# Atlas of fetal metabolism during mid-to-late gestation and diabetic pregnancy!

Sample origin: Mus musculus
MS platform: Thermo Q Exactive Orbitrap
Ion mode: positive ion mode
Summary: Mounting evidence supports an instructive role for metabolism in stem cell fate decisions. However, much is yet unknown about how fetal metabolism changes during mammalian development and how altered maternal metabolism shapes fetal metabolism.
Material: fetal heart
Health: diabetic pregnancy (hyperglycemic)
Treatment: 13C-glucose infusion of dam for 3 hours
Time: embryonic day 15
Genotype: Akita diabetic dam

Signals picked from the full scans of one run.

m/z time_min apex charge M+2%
329.0051 2.54 3.3e4 - -
130.0865 2.59 1.6e5 - -
246.1701 2.59 1.0e5 - -
159.1130 2.59 9.1e4 - -
120.0659 2.59 7.5e4 - -
282.3204 2.59 7.1e4 - -
170.0927 2.59 6.8e4 - -
150.0584 2.59 4.6e4 - -
662.5695 2.59 4.3e4 - -
354.2852 2.59 3.3e4 - -
172.0970 2.64 9.5e4 - -
353.2665 2.64 7.8e4 - -
86.0607 2.64 6.3e4 - -
167.0929 2.64 6.3e4 - -
97.0402 2.64 6.0e4 - -
240.1428 2.64 5.7e4 - -
261.1269 2.64 3.2e4 - -
171.1017 2.64 3.0e4 - -
282.2120 2.69 1.1e5 - -
192.0691 2.69 9.4e4 - -
250.0939 2.69 8.6e4 - -
383.2177 2.69 8.1e4 - -
161.0923 2.69 7.0e4 - -
123.0407 2.69 6.0e4 - -
233.1498 2.69 5.5e4 - -
248.1701 2.69 5.1e4 - -
176.1283 2.69 4.4e4 - -
190.0501 2.69 3.6e4 - -
123.0714 2.69 3.4e4 - -
397.2713 2.69 3.3e4 - -
169.1225 2.69 2.6e4 - -
148.0429 2.69 2.3e4 - -
234.1339 2.75 1.1e5 - -
147.0766 2.75 6.2e4 - -
309.3262 2.75 6.1e4 - -
174.0222 2.75 4.9e4 - -
355.2595 2.75 2.0e4 - -
262.0243 2.80 9.6e4 - -
282.2213 2.80 7.8e4 - -
282.3047 2.80 7.6e4 - -
509.1852 2.80 2.9e4 - -
252.1096 2.85 2.7e4 - -
213.1599 2.85 1.7e4 - -
148.1334 2.91 7.6e4 - -
256.0591 2.91 3.9e4 - -
138.0551 2.91 3.6e4 - -
266.1390 2.91 2.5e4 - -
121.0400 2.91 2.4e4 - -
193.1338 2.91 2.3e4 - -
434.1957 2.91 2.2e4 - -
212.1151 2.91 2.1e4 - -
146.0272 2.91 2.1e4 - -
129.0662 2.91 1.7e4 - -
143.1069 2.91 1.6e4 - -
139.0504 2.96 1.0e5 - -
239.1756 2.96 6.2e4 - -
175.0506 2.96 5.7e4 - -
286.1036 2.96 3.8e4 - -
212.1774 2.96 3.8e4 - -
210.0798 2.96 3.5e4 - -
141.1136 2.96 1.8e4 - -
223.0966 2.96 1.5e4 - -
194.1025 2.96 1.4e4 - -
240.1021 3.01 1.6e5 1 -
150.0552 3.01 6.2e4 - -
281.2957 3.01 4.7e4 - -
261.1211 3.01 4.0e4 - -
139.0756 3.01 2.0e4 - -
378.0714 3.01 1.9e4 - -
113.0714 3.01 1.4e4 - -
289.1395 3.01 1.2e4 - -
156.1022 3.07 1.2e5 - -
170.0814 3.07 1.1e5 - -
124.0396 3.07 8.1e4 - -
283.1039 3.07 8.0e4 - -
189.1237 3.07 7.2e4 - -
176.0920 3.07 6.6e4 - -
245.1498 3.07 5.7e4 - -
312.1304 3.07 4.7e4 - -
203.1029 3.07 3.7e4 - -
168.1021 3.07 3.1e4 - -
269.1611 3.07 2.7e4 - -
128.9538 3.07 2.4e4 - -
216.1598 3.07 1.6e4 - -
291.0687 3.07 1.4e4 - -
274.1650 3.07 1.3e4 - -
276.1809 3.12 8.4e4 - -
219.0187 3.12 4.1e4 - -
164.0920 3.12 3.5e4 - -
163.0504 3.12 2.0e4 - -
209.1028 3.12 1.2e4 - -
140.0344 3.18 8.7e4 - -
134.0814 3.18 7.9e4 - -
151.0616 3.18 5.3e4 - -
317.1492 3.18 2.6e4 - -
154.0613 3.18 1.4e4 - -
231.1165 3.18 1.4e4 - -
150.1127 3.23 9.2e4 - -
206.0813 3.23 4.4e4 - -
254.1026 3.23 1.4e4 - -
229.2358 3.23 1.4e4 - -
166.9752 3.23 1.2e4 - -
149.1174 3.23 1.1e4 - -
238.0935 3.28 3.7e4 - -
144.9276 3.28 1.2e4 - -
479.1923 3.34 9.7e4 - -
219.1342 3.34 5.7e4 - -
271.2745 3.34 5.6e4 - -
260.1607 3.34 2.9e4 - -
113.0350 3.34 2.7e4 - -
156.9986 3.34 2.0e4 - -
454.1912 3.34 2.0e4 - -
261.0289 3.34 1.6e4 - -
276.0903 3.34 1.5e4 - -
212.0117 3.39 4.3e4 - -
228.2688 3.39 3.6e4 - -
269.1011 3.39 2.8e4 - -
220.0740 3.39 2.8e4 - -
212.1382 3.39 2.5e4 - -
164.0671 3.39 2.1e4 - -
220.0962 3.39 1.6e4 - -
220.1005 3.39 1.5e4 - -
221.0155 3.39 1.4e4 - -
396.9160 3.39 1.4e4 - -
262.1934 3.39 1.3e4 - -
226.1074 3.39 1.3e4 - -
248.1131 3.39 1.3e4 - -
173.0811 3.39 1.2e4 - -
200.1840 3.39 1.1e4 - -
220.0333 3.44 4.3e4 - -
391.9608 3.44 1.6e4 - -
236.0920 3.44 1.5e4 - -
223.1079 3.44 1.4e4 - -
279.1017 3.44 1.4e4 - -
193.0021 3.44 1.1e4 - -
258.1086 3.50 1.5e5 1 -
220.0297 3.50 4.8e4 - -
220.2051 3.50 4.6e4 - -
212.0642 3.50 4.2e4 - -
220.1325 3.50 3.2e4 - -
264.0820 3.50 2.8e4 - -
200.1648 3.50 2.7e4 - -
118.0503 3.50 2.5e4 - -
231.1435 3.50 1.8e4 - -
480.1957 3.50 1.8e4 - -
372.0779 3.50 1.5e4 - -
225.1233 3.50 1.4e4 - -
178.1077 3.50 1.3e4 - -
394.0463 3.50 1.3e4 - -
83.0611 3.50 1.2e4 - -
297.1598 3.50 1.0e4 - -
453.1879 3.55 8.9e4 - -
220.1070 3.55 8.3e4 - -
184.0970 3.55 7.9e4 - -
461.2108 3.55 6.6e4 1 -
217.0823 3.55 3.2e4 - -
158.0426 3.55 1.9e4 - -
346.0736 3.55 1.8e4 - -
245.1184 3.55 1.7e4 - -
265.1760 3.55 1.5e4 - -
201.0953 3.55 1.4e4 - -
370.2337 3.55 1.3e4 - -
257.1132 3.55 1.2e4 - -
238.1804 3.55 1.2e4 - -
323.1813 3.61 1.4e5 1 -
258.0740 3.61 1.0e5 - -
256.1658 3.61 8.1e4 - -
246.1146 3.61 6.4e4 - -
324.0916 3.61 4.2e4 - -
314.0916 3.61 1.8e4 - -
227.1027 3.61 1.7e4 - -
405.1998 3.61 1.6e4 - -
99.0559 3.61 1.5e4 - -
446.1955 3.61 1.4e4 - -
486.1882 3.61 1.4e4 - -
330.2027 3.61 1.2e4 - -
233.1135 3.61 9.5e3 - -
220.1292 3.66 7.5e4 - -
137.0591 3.66 5.3e4 - -
220.1271 3.66 4.6e4 - -
221.1155 3.66 4.2e4 - -
114.0546 3.66 3.5e4 - -
242.1126 3.66 3.4e4 - -
136.0790 3.66 2.9e4 - -
390.2236 3.66 2.8e4 - -
250.1287 3.66 2.4e4 - -
136.0564 3.66 2.1e4 - -
178.0535 3.66 2.0e4 - -
115.1234 3.66 1.9e4 - -
98.0236 3.66 1.7e4 - -
136.0667 3.66 1.6e4 - -
384.2209 3.66 1.4e4 - -
323.0954 3.66 1.4e4 - -
417.3337 3.66 1.4e4 - -
305.1243 3.66 1.3e4 - -
162.1127 3.66 1.2e4 - -
250.1802 3.66 1.0e4 - -
475.1699 3.66 9.0e3 - -
220.0821 3.71 7.6e4 - -
464.2064 3.71 5.5e4 1 -
90.0557 3.71 4.0e4 - -
355.1726 3.71 3.0e4 - -
175.1080 3.71 2.5e4 - -
236.1131 3.71 1.6e4 - -
165.0865 3.71 1.5e4 - -
195.0653 3.71 1.2e4 - -
151.0868 3.71 1.2e4 - -
258.1702 3.76 1.2e5 - -
313.1757 3.76 5.3e4 - -
245.0956 3.76 2.9e4 - -
347.1496 3.76 2.4e4 - -
115.0870 3.76 2.2e4 - -
136.1046 3.76 1.2e4 - -
210.1340 3.82 1.6e5 1 15
200.0921 3.82 1.2e5 - -
146.0814 3.82 6.5e4 - -
220.1513 3.82 5.8e4 - -
171.0766 3.82 3.9e4 - -
253.0933 3.82 3.3e4 - -
333.1774 3.82 2.9e4 - -
342.2024 3.82 2.7e4 - -
241.2277 3.82 2.6e4 - -
136.0486 3.82 2.6e4 - -
238.0713 3.82 2.2e4 - -
136.0438 3.82 2.2e4 - -
126.0665 3.82 2.0e4 - -
382.3060 3.82 1.4e4 - -
249.1963 3.82 1.3e4 - -
179.0917 3.82 1.2e4 - -
262.1440 3.82 1.1e4 - -
160.0970 3.87 9.9e4 - -
200.2375 3.87 8.5e4 1 -
142.0865 3.87 6.6e4 - -
168.0326 3.87 4.2e4 - -
325.1542 3.87 4.2e4 - -
255.1450 3.87 4.1e4 - -
148.1334 3.87 3.4e4 - -
182.0564 3.87 3.3e4 - -
136.0451 3.87 2.6e4 - -
180.0868 3.87 2.4e4 - -
186.0764 3.87 2.0e4 - -
115.0637 3.87 2.0e4 - -
215.1030 3.87 1.9e4 - -
220.0970 3.87 1.8e4 - -
152.0569 3.87 1.7e4 - -
246.0977 3.87 1.6e4 - -
247.0748 3.87 1.6e4 - -
122.0604 3.87 1.5e4 - -
230.1752 3.87 1.4e4 - -
259.0781 3.87 1.4e4 - -
169.1338 3.87 1.3e4 - -
257.1690 3.87 1.2e4 - -
296.0894 3.87 1.2e4 - -
259.1290 3.87 1.1e4 - -
155.0454 3.87 9.5e3 - -
328.1392 3.93 1.2e5 1 -
192.0691 3.93 3.7e4 - -
146.1178 3.93 3.7e4 - -
288.1443 3.93 3.2e4 - -
350.1211 3.93 2.7e4 - -
189.0873 3.93 2.4e4 - -
334.1592 3.93 2.1e4 - -
326.1460 3.93 1.9e4 - -
302.1387 3.93 1.9e4 - -
117.0663 3.93 1.6e4 - -
158.0966 3.93 1.5e4 - -
401.1023 3.93 1.4e4 - -
189.1488 3.93 1.4e4 - -
424.1861 3.93 1.1e4 - -
277.0950 3.93 1.1e4 - -
166.0292 3.98 6.1e4 - -
192.0868 3.98 5.1e4 - -
220.1562 3.98 4.3e4 - -
237.0870 3.98 3.4e4 - -
205.1187 3.98 3.1e4 - -
190.0825 3.98 2.6e4 - -
401.2480 3.98 2.4e4 - -
114.0805 3.98 1.8e4 - -
190.0147 3.98 1.7e4 - -
156.0657 3.98 1.6e4 - -
185.0577 3.98 1.5e4 - -
290.1348 3.98 1.5e4 - -
248.0644 3.98 1.4e4 - -
208.0641 3.98 1.3e4 - -
177.0549 3.98 1.2e4 - -
166.0629 4.04 1.3e5 - -
166.1077 4.04 9.4e4 - -
385.1972 4.04 6.0e4 - -
218.1026 4.04 5.1e4 - -
167.0838 4.04 5.1e4 - -
447.3592 4.04 4.6e4 1 -
103.0548 4.04 3.5e4 - -
101.0715 4.04 2.9e4 - -
198.0435 4.04 2.8e4 - -
186.2220 4.04 2.6e4 - -
182.0483 4.04 2.4e4 - -
244.0638 4.04 2.3e4 - -
212.1119 4.04 2.2e4 - -
252.0487 4.04 2.1e4 - -
246.1449 4.04 2.0e4 - -
146.0725 4.04 2.0e4 - -
270.1547 4.04 2.0e4 - -
437.1701 4.04 1.5e4 - -
227.2120 4.04 1.5e4 - -
127.0505 4.04 1.4e4 - -
114.0625 4.04 1.3e4 - -
320.0970 4.04 1.3e4 - -
91.0543 4.04 1.2e4 - -
298.1148 4.09 1.6e5 1 14
144.9823 4.09 1.2e5 - -
188.0684 4.09 7.5e4 - -
141.0660 4.09 6.8e4 - -
210.0506 4.09 6.7e4 - -
212.0869 4.09 6.4e4 - -
404.2184 4.09 5.9e4 1 -
332.1704 4.09 5.7e4 - -
331.1652 4.09 5.1e4 - -
149.0600 4.09 4.7e4 - -
181.0530 4.09 4.0e4 - -
150.0764 4.09 4.0e4 - -
212.1089 4.09 3.8e4 - -
478.1473 4.09 3.7e4 - -
276.1443 4.09 3.0e4 - -
117.1027 4.09 2.8e4 - -
336.1926 4.09 2.8e4 - -
472.1820 4.09 2.5e4 - -
131.0495 4.09 2.4e4 - -
421.1381 4.09 2.2e4 - -
118.0656 4.09 2.0e4 - -
526.2190 4.09 2.0e4 - -
190.0865 4.09 2.0e4 - -
254.1235 4.09 1.7e4 - -
149.0811 4.09 1.6e4 - -
229.1180 4.09 1.3e4 - -
269.1497 4.09 1.3e4 - -
809.5861 4.09 1.3e4 - -
214.0690 4.09 1.1e4 - -
166.0642 4.14 1.0e5 - -
166.0790 4.14 8.5e4 - -
166.0939 4.14 7.8e4 - -
166.1430 4.14 5.6e4 - -
300.1748 4.14 4.1e4 - -
324.1289 4.14 4.0e4 - -
329.0843 4.14 3.6e4 - -
166.0577 4.14 3.5e4 - -
152.0379 4.14 3.2e4 - -
166.1019 4.14 2.8e4 - -
166.0503 4.14 2.6e4 - -
307.1863 4.14 2.5e4 - -
225.1962 4.14 2.2e4 - -
462.1905 4.14 2.1e4 - -
345.1116 4.14 1.6e4 - -
505.2328 4.14 1.3e4 - -
113.0351 4.14 1.3e4 - -
372.2432 4.14 1.3e4 - -
171.0886 4.14 1.2e4 - -
196.1182 4.14 1.1e4 - -
119.0707 4.19 1.3e5 - -
166.1110 4.19 9.7e4 - -
212.1306 4.19 9.4e4 - -
316.1368 4.19 4.4e4 - -
195.0881 4.19 3.4e4 - -
212.0538 4.19 3.3e4 - -
302.1599 4.19 2.7e4 - -
171.1379 4.19 2.4e4 - -
281.1405 4.19 2.4e4 - -
212.1175 4.19 2.3e4 - -
202.0146 4.19 2.2e4 - -
352.1239 4.19 2.2e4 - -
139.0980 4.19 2.0e4 - -
120.0959 4.19 1.3e4 - -
374.1058 4.19 1.3e4 - -
480.1622 4.19 1.2e4 - -
231.1341 4.19 9.8e3 - -
159.0629 4.25 7.5e4 - -
258.0812 4.25 5.4e4 - -
227.1392 4.25 4.2e4 - -
200.1284 4.25 4.2e4 - -
166.1453 4.25 2.5e4 - -
298.1670 4.25 2.0e4 - -
166.1169 4.25 1.9e4 - -
212.0787 4.25 1.8e4 - -
264.1078 4.25 1.6e4 - -
353.2071 4.25 1.2e4 - -
252.1250 4.30 4.8e4 - -
129.1027 4.30 4.0e4 - -
361.1394 4.30 2.8e4 - -
254.1405 4.30 2.4e4 - -
437.1126 4.30 1.9e4 - -
239.2119 4.30 1.8e4 - -
164.0378 4.36 1.2e5 - -
132.0850 4.36 9.4e4 - -
174.0763 4.36 8.1e4 - -
212.1039 4.36 6.1e4 - -
212.0130 4.36 5.2e4 - -
137.0281 4.36 5.2e4 - -
573.1741 4.36 4.9e4 - -
148.0969 4.36 3.8e4 - -
137.0033 4.36 3.4e4 - -
137.0505 4.36 3.0e4 - -
